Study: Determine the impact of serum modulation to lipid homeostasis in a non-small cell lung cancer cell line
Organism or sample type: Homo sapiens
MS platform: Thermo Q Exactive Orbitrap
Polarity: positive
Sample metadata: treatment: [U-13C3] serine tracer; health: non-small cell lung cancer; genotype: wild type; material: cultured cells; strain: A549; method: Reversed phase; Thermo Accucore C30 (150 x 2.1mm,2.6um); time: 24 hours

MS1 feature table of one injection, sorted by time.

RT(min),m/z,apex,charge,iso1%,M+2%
18.73,846.597,1.5e5,-,-,-
18.73,693.561,1.3e5,-,-,-
18.73,570.508,1.3e5,-,-,-
18.73,1147.326,1.2e5,1,101,-
18.73,596.222,1.2e5,-,-,-
18.74,542.541,4.6e5,1,37,-
18.74,341.304,2.1e5,-,-,-
18.74,468.389,1.5e5,-,-,-
18.74,1008.659,1.3e5,-,-,-
18.74,844.226,1.1e5,-,-,-
18.74,540.534,7.6e5,-,-,-
18.74,764.559,6.5e5,1,58,-
18.74,816.550,3.3e5,-,-,-
18.74,653.549,2.4e5,-,-,-
18.74,712.607,2.1e5,-,-,-
18.74,628.500,1.6e5,-,-,-
18.74,906.671,1.5e5,-,-,-
18.74,1100.272,1.2e5,-,-,-
18.74,411.361,1.2e5,-,-,-
18.75,828.641,4.1e5,-,-,-
18.75,806.508,3.3e5,-,-,-
18.75,1040.334,2.9e5,1,85,80
18.75,791.590,2.1e5,-,-,-
18.75,708.546,1.1e5,-,-,-
18.76,812.517,4.4e5,1,54,87
18.77,757.593,3.0e5,-,-,-
18.78,851.630,5.3e5,-,-,-
18.78,707.541,3.2e5,-,-,-
18.78,808.619,3.2e5,1,61,-
18.78,607.391,1.3e5,-,-,-
18.78,696.687,1.3e5,-,-,-
18.78,350.326,1.3e5,-,-,-
18.78,319.284,1.2e5,-,-,-
18.78,572.488,1.1e5,-,-,-
18.78,450.233,1.1e5,-,-,-
18.79,813.520,2.6e5,-,-,-
18.79,522.507,2.2e5,-,-,-
18.79,805.359,1.5e5,-,-,-
18.79,590.229,1.2e5,-,-,-
18.80,815.552,2.7e5,-,-,-
18.80,876.569,1.6e5,-,-,-
18.80,851.251,1.2e5,-,-,-
18.80,759.639,1.1e5,-,-,-
18.80,531.408,1.1e5,-,-,-
18.81,332.320,6.4e5,1,18,-
18.81,288.258,3.6e5,-,-,-
18.81,596.469,2.7e5,1,48,-
18.81,1057.275,2.7e5,-,-,-
18.81,852.632,2.2e5,-,-,-
18.81,574.534,1.7e5,-,-,-
18.81,755.606,1.5e5,-,-,-
18.81,1074.306,9.2e4,-,-,-
18.82,1058.274,3.1e5,1,61,51
18.82,708.510,2.4e5,1,45,-
18.82,877.651,1.3e5,-,-,-
18.82,690.544,1.3e5,-,-,-
18.82,240.232,1.2e5,-,-,-
18.82,484.348,1.1e5,-,-,-
18.82,535.545,1.0e5,-,-,-
18.82,708.546,9.2e4,-,-,-
18.83,559.517,1.5e5,-,-,-
18.83,333.299,1.3e5,-,-,-
18.83,282.279,1.3e5,-,-,-
18.83,603.571,1.2e5,-,-,-
18.83,866.540,1.0e5,-,-,-
18.83,358.367,9.2e4,-,-,-
18.84,686.556,2.8e5,-,-,-
18.84,591.534,1.5e5,-,-,-
18.85,848.614,2.8e5,1,69,-
18.85,788.516,2.4e5,-,-,-
18.85,876.647,1.8e5,-,-,-
18.85,840.588,1.4e5,-,-,-
18.85,552.535,1.2e5,-,-,-
18.86,811.657,5.9e5,-,-,-
18.86,1056.274,3.2e5,-,-,-
18.86,685.436,1.5e5,-,-,-
18.86,629.551,1.5e5,-,-,-
18.86,867.544,1.4e5,-,-,-
18.86,924.268,9.1e4,-,-,-
18.87,611.539,2.0e5,1,46,-
18.87,538.145,1.2e5,-,-,-
18.88,659.544,5.0e5,-,-,-
18.88,771.638,2.2e5,1,54,-
18.88,585.523,1.6e5,-,-,-
18.88,835.667,1.3e5,-,-,-
18.89,779.578,4.9e5,-,-,-
18.89,663.496,3.2e5,1,44,-
18.90,560.470,3.4e5,1,48,-
18.90,553.368,3.1e5,-,-,-
18.90,796.523,1.8e5,-,-,-
18.90,608.524,1.3e5,-,-,-
18.90,747.630,1.1e5,-,-,-
18.91,322.174,1.3e5,-,-,-
18.91,807.572,1.1e5,-,-,-
18.91,563.551,1.1e5,-,-,-
18.92,540.534,3.3e5,1,42,-
18.92,884.613,1.1e5,-,-,-
18.92,596.327,1.0e5,-,-,-
18.92,481.443,9.7e4,-,-,-
18.92,334.185,9.4e4,-,-,-
18.93,721.581,3.8e5,-,-,-
18.93,746.626,2.6e5,-,-,-
18.93,689.512,2.6e5,-,-,-
18.93,470.259,1.4e5,-,-,-
18.93,915.666,1.3e5,-,-,-
18.93,864.570,1.2e5,-,-,-
18.93,588.353,1.2e5,-,-,-
18.93,1280.855,1.2e5,-,-,-
18.93,556.442,1.1e5,-,-,-
18.93,722.703,1.1e5,-,-,-
18.93,779.086,1.0e5,-,-,-
18.93,763.415,9.5e4,-,-,-
18.94,799.544,6.7e5,-,-,-
18.94,860.614,5.5e5,-,-,-
18.94,784.572,3.4e5,-,-,-
18.94,725.162,2.0e5,-,-,-
18.94,635.539,1.6e5,-,-,-
18.94,786.251,1.5e5,-,-,-
18.94,799.631,1.5e5,-,-,-
18.94,785.624,1.4e5,-,-,-
18.94,496.275,9.6e4,-,-,-
18.94,503.107,3.3e5,1,44,-
18.94,726.162,1.6e5,1,66,-
18.94,359.028,1.4e5,-,-,-
18.94,844.621,1.3e5,-,-,-
18.94,614.178,1.2e5,-,-,-
18.94,250.038,1.1e5,-,-,-
18.94,357.066,9.6e4,-,-,-
18.95,747.599,7.2e5,-,-,-
18.95,850.572,1.6e5,-,-,-
18.95,824.642,1.5e5,-,-,-
18.95,1263.828,1.3e5,-,-,-
18.95,694.329,1.2e5,-,-,-
18.95,300.061,1.0e5,-,-,-
18.95,240.232,9.6e4,-,-,-
18.96,773.616,3.0e5,-,-,-
18.96,805.098,1.6e5,-,-,-
18.96,820.521,1.6e5,1,64,-
18.96,708.544,1.2e5,-,-,-
18.96,590.229,1.1e5,-,-,-
18.96,492.441,9.3e4,-,-,-
18.97,820.586,4.7e5,1,53,-
18.97,861.617,3.0e5,-,-,-
18.97,322.077,1.8e5,-,-,-
18.97,996.309,1.7e5,1,96,-
18.97,342.108,1.6e5,-,-,-
18.97,741.197,1.5e5,-,-,-
18.97,505.104,1.3e5,-,-,-
18.97,319.284,1.1e5,-,-,-
18.98,415.036,1.5e5,-,-,-
18.98,743.194,1.2e5,-,-,-
18.98,787.253,1.0e5,-,-,-
18.99,797.652,6.1e5,1,58,22
18.99,793.591,3.8e5,-,-,-
18.99,692.691,1.9e5,-,-,-
18.99,380.241,1.4e5,-,-,-
18.99,842.602,1.2e5,-,-,-
18.99,980.278,1.0e5,1,81,-
19.00,850.631,4.9e5,-,-,-
19.00,360.323,1.7e5,-,-,-
19.00,693.695,1.4e5,-,-,-
19.00,209.081,1.2e5,-,-,-
19.00,343.105,1.1e5,-,-,-
19.00,287.079,9.7e4,-,-,-
19.01,754.575,6.2e5,1,57,18
19.01,596.566,3.8e5,1,39,-
19.01,780.552,3.2e5,1,64,49
19.01,617.550,1.5e5,-,-,-
19.01,369.351,1.3e5,-,-,-
19.01,322.174,1.1e5,-,-,-
19.02,754.535,4.8e5,1,53,24
19.02,269.153,1.2e5,-,-,-
19.02,846.600,1.1e5,-,-,-
19.02,425.311,1.1e5,-,-,-
19.02,552.274,1.1e5,-,-,-
19.02,765.562,9.9e4,-,-,-
19.03,591.534,4.7e5,1,50,-
19.03,792.550,3.3e5,-,-,-
19.03,223.096,1.2e5,-,-,-
19.03,776.517,9.5e4,-,-,-
19.04,920.351,5.9e5,1,38,-
19.04,827.663,4.2e5,1,51,-
19.04,652.659,3.5e5,1,47,-
19.04,898.250,3.5e5,-,-,-
19.04,629.550,3.4e5,1,43,-
19.04,477.477,2.6e5,-,-,-
19.04,1197.629,2.6e5,1,69,-
19.04,254.161,1.8e5,-,-,-
19.04,419.315,1.3e5,-,-,-
19.04,698.510,1.3e5,-,-,-
19.05,364.261,1.5e5,-,-,-
19.05,752.639,1.1e5,-,-,-
19.05,391.284,1.0e5,-,-,-
19.05,318.191,9.7e4,-,-,-
19.06,746.509,5.3e5,1,47,-
19.06,301.179,9.7e4,-,-,-
19.07,846.637,2.3e5,-,-,-
19.07,462.297,1.6e5,-,-,-
19.07,793.553,1.3e5,-,-,-
19.07,760.302,1.2e5,-,-,-
19.08,816.588,4.8e5,1,54,-
19.08,772.523,1.6e5,1,59,-
19.08,740.501,1.6e5,-,-,-
19.08,332.119,1.1e5,-,-,-
19.08,424.363,9.4e4,-,-,-
19.09,587.540,2.8e5,1,45,-
19.09,399.250,1.3e5,-,-,-
19.09,310.143,1.2e5,-,-,-
19.09,848.629,1.1e5,-,-,-
19.09,326.129,1.1e5,-,-,-
19.09,686.557,9.3e4,-,-,-
19.10,563.465,6.5e5,1,31,-
19.10,622.649,4.9e5,1,52,-
19.10,605.622,2.6e5,-,-,-
19.10,443.340,1.3e5,-,-,-
19.10,394.197,1.1e5,-,-,-
19.10,537.506,1.0e5,-,-,-
19.10,235.119,1.0e5,-,-,-
19.10,1100.276,1.0e5,-,-,-
19.10,588.316,9.8e4,-,-,-
19.11,523.472,6.4e5,1,41,-
19.11,874.310,3.0e5,1,37,-
19.11,828.638,2.9e5,-,-,-
19.11,844.225,1.8e5,-,-,-
19.11,914.663,1.8e5,-,-,-
19.11,847.640,1.4e5,-,-,-
19.11,778.230,1.3e5,-,-,-
19.11,829.670,1.1e5,-,-,-
19.11,940.679,1.1e5,-,-,-
19.11,1228.299,1.1e5,-,-,-
19.11,492.441,1.0e5,-,-,-
19.11,478.481,9.2e4,-,-,-
19.12,339.289,4.2e5,1,29,-
19.12,285.242,3.5e5,-,-,-
19.12,700.572,1.8e5,-,-,-
19.12,579.438,1.5e5,-,-,-
19.12,750.733,1.4e5,-,-,-
19.12,588.353,1.1e5,-,-,-
19.12,496.275,1.1e5,-,-,-
19.12,397.237,1.0e5,-,-,-
19.12,692.560,1.0e5,-,-,-
19.12,538.163,1.0e5,-,-,-
19.12,924.270,9.2e4,-,-,-
19.13,972.249,1.6e5,-,-,-
19.13,867.657,1.5e5,-,-,-
19.13,664.527,1.5e5,-,-,-
19.13,684.577,1.1e5,-,-,-
19.13,1314.312,1.1e5,-,-,-
19.13,541.291,1.0e5,-,-,-
19.14,698.255,7.2e5,1,56,33
19.14,392.292,2.8e5,-,-,-
19.14,361.273,2.7e5,-,-,-
19.14,891.337,2.6e5,-,-,-
19.14,714.589,2.3e5,-,-,-
19.14,484.282,2.2e5,-,-,-
19.15,634.540,8.3e5,1,43,-
19.15,313.273,6.2e5,-,-,-
19.15,670.561,2.6e5,1,36,-
19.15,730.533,1.5e5,-,-,-
19.15,1036.262,1.5e5,-,-,-
19.15,450.233,1.0e5,-,-,-
19.15,1378.326,1.0e5,-,-,-
19.15,484.348,9.9e4,-,-,-
19.15,896.296,9.4e4,-,-,-
19.15,549.488,7.9e5,1,38,-
19.15,801.648,3.8e5,1,60,31
19.15,775.630,3.8e5,-,-,-
19.15,1115.352,2.7e5,1,97,-
19.15,785.623,2.4e5,-,-,-
19.15,1114.353,2.3e5,-,-,-
19.15,639.496,2.2e5,-,-,-
19.15,990.657,1.5e5,-,-,-
19.15,372.318,1.4e5,-,-,-
19.16,790.514,3.3e5,1,53,-
19.16,678.544,3.2e5,1,49,-
19.16,605.454,2.7e5,1,32,-
19.16,643.529,1.5e5,-,-,-
19.16,578.660,1.1e5,-,-,-
19.16,334.186,9.2e4,-,-,-
19.17,311.258,4.2e5,1,25,-
19.17,804.588,2.2e5,-,-,-
19.17,886.629,1.8e5,-,-,-
19.17,798.526,1.8e5,-,-,-
19.17,285.100,1.2e5,-,-,-
19.17,715.590,1.1e5,-,-,-
19.18,784.621,4.3e5,-,-,-
19.18,575.502,3.0e5,1,52,-
19.18,784.560,2.9e5,-,-,-
19.18,731.580,2.3e5,-,-,-
19.18,524.540,1.6e5,-,-,-
19.18,631.470,1.3e5,-,-,-
19.18,563.541,1.1e5,-,-,-
19.18,439.414,1.1e5,-,-,-
19.19,615.495,5.5e5,1,44,-
19.19,665.511,4.0e5,1,56,-
19.21,818.224,2.2e5,1,78,54
19.22,686.571,4.7e5,1,53,-
19.22,1132.292,3.1e5,1,61,-
19.22,810.636,1.4e5,-,-,-
19.22,785.564,1.1e5,-,-,-
19.23,848.613,1.2e5,-,-,-
19.23,685.436,1.2e5,-,-,-
19.24,1130.292,2.6e5,1,101,-
19.24,691.527,1.7e5,-,-,-
19.24,655.566,1.7e5,-,-,-
19.24,456.441,1.5e5,-,-,-
19.24,552.274,1.3e5,-,-,-
19.25,629.550,4.6e5,1,34,-
19.25,818.566,2.9e5,1,59,-
19.25,848.651,2.5e5,-,-,-
19.25,699.597,1.4e5,-,-,-
19.26,818.602,7.7e5,-,-,-
19.26,598.603,3.0e5,-,-,-
19.26,912.644,1.1e5,-,-,-
19.26,690.543,1.0e5,-,-,-
19.26,287.079,1.0e5,-,-,-
19.27,792.549,4.9e5,1,48,65
19.27,816.688,4.7e5,1,49,-
19.27,551.550,2.5e5,-,-,-
19.27,341.099,1.6e5,-,-,-
19.27,832.621,1.2e5,-,-,-
19.27,209.081,1.1e5,-,-,-
19.27,772.523,1.0e5,-,-,-
19.27,563.589,9.4e4,-,-,-
19.28,776.557,6.4e5,1,49,-
19.28,807.634,4.7e5,1,59,24
19.28,613.555,2.9e5,1,59,-
19.28,600.519,2.2e5,-,-,-
19.28,798.539,2.2e5,-,-,-
19.28,849.655,1.7e5,-,-,-
19.28,580.593,1.3e5,-,-,-
19.28,326.129,1.2e5,-,-,-
19.28,804.488,1.0e5,-,-,-
19.28,596.328,9.5e4,-,-,-
19.29,852.647,5.8e5,1,56,-
19.29,767.632,2.1e5,1,57,-
19.29,793.702,1.9e5,-,-,-
19.29,588.532,1.7e5,-,-,-
19.29,844.619,1.3e5,-,-,-
19.29,590.228,1.2e5,-,-,-
19.29,538.145,1.1e5,-,-,-
19.29,551.631,1.1e5,-,-,-
19.29,530.311,9.8e4,-,-,-
19.30,566.551,4.7e5,1,45,-
19.30,819.606,3.9e5,-,-,-
19.30,863.635,3.7e5,-,-,-
19.30,563.532,1.4e5,-,-,-
19.30,269.189,1.1e5,-,-,-
19.30,443.340,1.0e5,-,-,-
19.31,548.540,3.4e5,-,-,-
19.31,738.542,9.7e4,-,-,-
19.32,800.555,5.1e5,1,49,-
19.32,781.595,3.6e5,-,-,-
19.32,604.348,1.0e5,-,-,-
19.33,811.098,4.8e5,-,-,-
19.33,787.103,3.5e5,-,-,-
19.33,868.557,3.4e5,1,69,36
19.33,1026.713,2.2e5,-,-,-
19.33,813.116,2.0e5,-,-,-
19.33,852.568,1.6e5,-,-,-
19.33,853.590,1.6e5,-,-,-
19.33,779.104,1.2e5,-,-,-
19.33,729.606,1.2e5,-,-,-
19.34,735.609,4.4e5,-,-,-
19.34,609.592,2.1e5,-,-,-
19.34,824.107,2.0e5,-,-,-
19.34,541.290,1.2e5,-,-,-
19.35,636.556,4.0e5,1,51,-
19.35,798.089,2.8e5,-,-,-
19.35,895.574,2.4e5,1,54,-
19.35,848.629,1.6e5,-,-,-
19.35,1193.913,1.4e5,-,-,-
19.36,878.584,4.3e5,1,59,-
19.36,801.110,1.8e5,-,-,-
19.36,632.569,1.8e5,-,-,-
19.36,1296.364,1.3e5,-,-,-
19.36,778.231,1.1e5,-,-,-
19.36,916.678,3.5e5,1,59,-
19.36,200.951,2.8e5,-,-,-
19.36,572.524,2.5e5,-,-,-
19.36,579.534,2.3e5,-,-,-
19.36,852.588,2.3e5,-,-,-
19.36,1204.901,2.1e5,2,77,-
19.36,728.602,1.9e5,-,-,-
19.36,781.619,1.8e5,-,-,-
19.36,736.611,1.6e5,-,-,-
19.36,805.356,1.6e5,-,-,-
19.36,248.059,1.5e5,-,-,-
19.36,641.511,1.4e5,-,-,-
19.36,200.309,1.4e5,-,-,-
19.36,851.250,1.3e5,-,-,-
19.36,301.179,1.0e5,-,-,-
19.37,794.565,4.2e5,1,53,-
19.37,742.536,2.2e5,1,66,-
19.37,1070.327,1.6e5,1,106,78
19.37,333.300,1.1e5,-,-,-
19.37,319.284,1.1e5,-,-,-
19.37,484.348,1.1e5,-,-,-
19.38,799.605,6.7e5,2,114,-
19.38,835.656,3.1e5,1,49,-
